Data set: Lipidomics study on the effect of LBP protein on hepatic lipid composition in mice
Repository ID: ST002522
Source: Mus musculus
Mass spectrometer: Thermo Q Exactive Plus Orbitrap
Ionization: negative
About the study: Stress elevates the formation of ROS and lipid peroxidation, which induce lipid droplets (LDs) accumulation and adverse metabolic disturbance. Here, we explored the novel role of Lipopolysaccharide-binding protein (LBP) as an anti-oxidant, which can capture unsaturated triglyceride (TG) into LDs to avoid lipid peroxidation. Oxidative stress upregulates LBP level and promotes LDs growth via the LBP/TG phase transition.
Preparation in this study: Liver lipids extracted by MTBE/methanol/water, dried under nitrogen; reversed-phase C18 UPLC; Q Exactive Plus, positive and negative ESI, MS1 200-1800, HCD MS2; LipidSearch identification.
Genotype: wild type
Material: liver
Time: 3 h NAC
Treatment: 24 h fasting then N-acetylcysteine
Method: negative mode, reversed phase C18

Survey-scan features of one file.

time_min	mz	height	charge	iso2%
14.01	659.539	1.8e5	-	-
14.01	763.605	1.6e5	1	27
14.01	1052.677	1.4e5	1	-
14.01	1061.779	1.0e5	1	24
14.01	906.673	8.9e4	1	40
14.01	306.919	8.7e4	-	-
14.01	781.563	8.7e4	1	-
14.01	361.163	7.7e4	-	-
14.01	396.891	6.6e4	-	-
14.01	374.907	6.0e4	-	-
14.01	238.931	6.0e4	-	-
14.01	510.881	5.7e4	-	-
14.01	362.941	5.6e4	-	-
14.01	333.135	5.5e4	-	-
14.01	1591.964	5.4e4	1	54
14.01	468.896	5.2e4	-	-
14.04	779.599	4.5e5	1	19
14.04	723.489	1.0e5	1	-
14.04	1120.664	6.7e4	1	-
14.06	887.723	3.8e5	1	21
14.06	847.587	5.4e4	1	-
14.06	955.711	5.3e4	1	-
14.08	1030.786	1.1e5	1	30
14.10	900.715	9.2e5	1	19
14.10	968.703	1.7e5	1	20
14.10	892.687	8.5e4	1	-
14.10	854.709	5.7e4	-	-
14.10	294.950	5.6e4	-	-
14.10	739.591	5.4e4	-	-
14.10	215.022	5.2e4	-	-
14.13	708.652	6.6e4	-	-
14.15	668.613	9.7e4	-	-
14.15	792.619	6.7e4	1	-
14.18	678.641	3.6e5	1	-
14.18	1124.377	7.4e4	1	87
14.20	672.608	3.2e5	1	42
14.20	980.771	8.6e4	1	-
14.22	652.626	2.6e5	1	-
14.22	796.613	2.5e5	1	-
14.22	699.626	2.1e5	1	-
14.22	750.623	1.9e5	1	-
14.22	669.616	7.1e4	-	-
14.22	642.596	6.9e4	-	-
14.22	766.602	6.2e4	-	-
14.25	720.652	8.9e5	1	14
14.25	710.623	3.4e5	-	-
14.25	834.629	2.5e5	1	-
14.25	737.644	2.4e5	-	-
14.25	788.642	1.7e5	1	-
14.25	1122.378	6.2e4	1	-
14.27	1061.780	1.2e5	1	-
14.30	896.637	1.6e5	1	-
14.30	726.661	1.3e5	1	-
14.30	1030.784	1.1e5	1	-
14.30	1028.770	9.3e4	-	-
14.32	1011.764	8.0e5	1	22
14.32	985.749	4.1e5	1	22
14.32	1493.949	2.9e5	1	44
14.32	1079.750	9.6e4	1	-
14.32	1515.930	5.8e4	1	-
14.34	728.556	3.3e5	1	-
14.34	884.719	1.8e5	1	-
14.34	942.815	1.8e5	1	-
14.34	736.647	1.4e5	-	-
14.34	732.662	1.2e5	-	-
14.34	914.785	8.5e4	-	-
14.34	780.671	8.1e4	-	-
14.34	707.612	7.8e4	-	-
14.34	745.647	5.6e4	-	-
14.34	1368.905	5.2e4	-	-
14.37	733.645	7.7e5	1	16
14.37	730.556	3.7e5	1	24
14.37	806.621	3.6e5	1	-
14.37	776.542	3.0e5	1	-
14.37	738.662	3.0e5	1	-
14.37	1334.244	2.7e5	1	68
14.37	720.630	2.5e5	1	55
14.37	793.556	1.5e5	1	-
14.37	789.556	1.3e5	-	-
14.37	724.644	1.0e5	-	-
14.37	915.790	8.4e4	-	-
14.37	202.153	8.2e4	-	-
14.37	719.637	8.2e4	-	-
14.37	708.618	6.1e4	-	-
14.37	749.645	6.1e4	-	-
14.37	786.529	5.9e4	-	-
14.37	202.159	5.8e4	-	-
14.37	255.160	5.1e4	-	-
14.37	328.236	5.1e4	-	-
14.39	301.223	1.5e5	-	-
14.39	771.478	1.1e5	2	-
14.39	204.940	8.2e4	-	-
14.39	783.526	8.2e4	1	53
14.39	748.647	6.8e4	-	-
14.39	778.560	5.3e4	-	-
14.39	834.610	5.1e4	-	-
14.41	756.673	2.0e5	1	-
14.41	746.648	9.6e4	-	-
14.41	1367.900	7.9e4	-	-
14.41	1417.917	5.9e4	1	-
14.43	1565.947	2.6e5	1	61
14.46	1105.767	1.1e5	1	-
14.46	902.730	9.0e4	-	-
14.46	1124.378	5.3e4	-	-
14.48	930.719	1.0e5	1	-
14.48	698.613	7.8e4	-	-
14.48	720.653	7.5e4	1	-
14.48	1633.935	7.3e4	1	-
14.50	1124.788	5.6e4	1	-
14.52	1056.802	4.2e5	1	25
14.52	442.894	5.7e4	-	-
14.52	468.897	5.6e4	-	-
14.55	794.622	6.5e5	1	15
14.55	248.961	3.7e5	-	-
14.55	316.948	3.7e5	1	-
14.55	384.935	2.5e5	-	-
14.55	367.906	2.0e5	1	-
14.55	378.918	1.1e5	-	-
14.55	435.894	9.7e4	-	-
14.55	242.943	9.1e4	-	-
14.55	361.163	8.9e4	-	-
14.55	310.931	6.9e4	-	-
14.55	396.891	6.8e4	-	-
14.55	1393.917	5.8e4	-	-
14.55	256.955	5.1e4	-	-
14.57	1151.811	9.7e4	1	-
14.57	1569.977	7.8e4	1	-
14.57	503.881	6.9e4	-	-
14.57	446.906	6.3e4	-	-
14.62	1443.932	1.4e5	1	-
14.62	294.950	9.1e4	-	-
14.62	1441.915	7.5e4	1	-
14.62	1394.921	5.2e4	-	-
14.65	1419.934	2.7e5	1	-
14.65	698.623	2.7e5	1	-
14.67	686.624	4.1e5	1	38
14.67	713.642	2.7e5	1	-
14.67	764.639	1.6e5	-	-
14.69	1469.948	5.6e5	1	-
14.69	810.629	3.4e5	1	-
14.69	1467.931	2.3e5	1	-
14.69	666.641	1.5e5	1	-
14.69	1491.931	8.9e4	1	-
14.69	1535.921	8.4e4	1	46
14.72	842.665	6.0e4	-	-
14.74	740.678	1.4e5	1	-
14.76	810.720	1.7e5	1	-
14.76	1032.802	1.5e5	1	-
14.79	1585.934	2.7e5	1	51
14.79	373.991	1.2e5	2	-
14.79	374.242	1.2e5	-	-
14.79	344.135	8.0e4	-	-
14.79	1495.740	7.6e4	1	-
14.79	1496.189	5.4e4	-	-
14.81	698.623	4.2e5	1	37
14.81	725.642	2.5e5	1	-
14.81	822.629	1.6e5	1	-
14.81	776.639	7.2e4	-	-
14.81	1533.922	6.8e4	1	-
14.83	747.479	3.1e5	2	-
14.83	918.717	6.8e4	-	-
14.86	1653.923	9.2e4	1	-
14.86	919.714	6.6e4	-	-
14.86	214.997	6.0e4	-	-
14.88	944.734	1.6e5	1	21
14.88	299.919	1.3e5	1	-
14.90	1545.978	5.4e5	1	45
14.90	1433.950	7.7e4	1	46
14.90	1567.963	7.4e4	1	-
14.90	1369.917	5.9e4	1	36
14.97	1417.916	1.0e5	1	-
15.00	1395.934	5.9e5	1	42
15.00	1039.796	4.6e5	1	29
15.00	1493.947	2.7e5	1	-
15.00	1561.934	5.9e4	1	50
15.02	1443.932	5.2e5	1	-
15.02	1013.780	3.8e5	1	22
15.02	1548.994	1.4e5	-	-
15.02	491.359	1.2e5	1	-
15.02	1483.970	5.7e4	1	-
15.02	1571.991	5.7e4	1	68
15.04	215.022	6.5e4	-	-
15.09	680.657	4.2e5	1	-
15.09	710.667	3.2e5	1	-
15.09	301.224	1.9e5	-	-
15.09	1447.689	1.2e5	2	-
15.09	1485.919	9.5e4	1	64
15.09	710.471	8.2e4	2	-
15.09	735.479	5.7e4	2	-
15.09	1542.882	5.7e4	-	-
15.11	361.991	5.7e5	2	-
15.11	362.242	5.0e5	-	-
15.11	1447.749	2.6e5	1	-
15.11	362.005	2.0e5	2	-
15.11	362.256	1.9e5	-	-
15.11	362.744	7.9e4	-	-
15.14	824.735	4.9e5	1	-
15.14	1448.239	8.5e4	2	-
15.14	367.264	6.6e4	-	-
15.14	1547.891	6.6e4	1	-
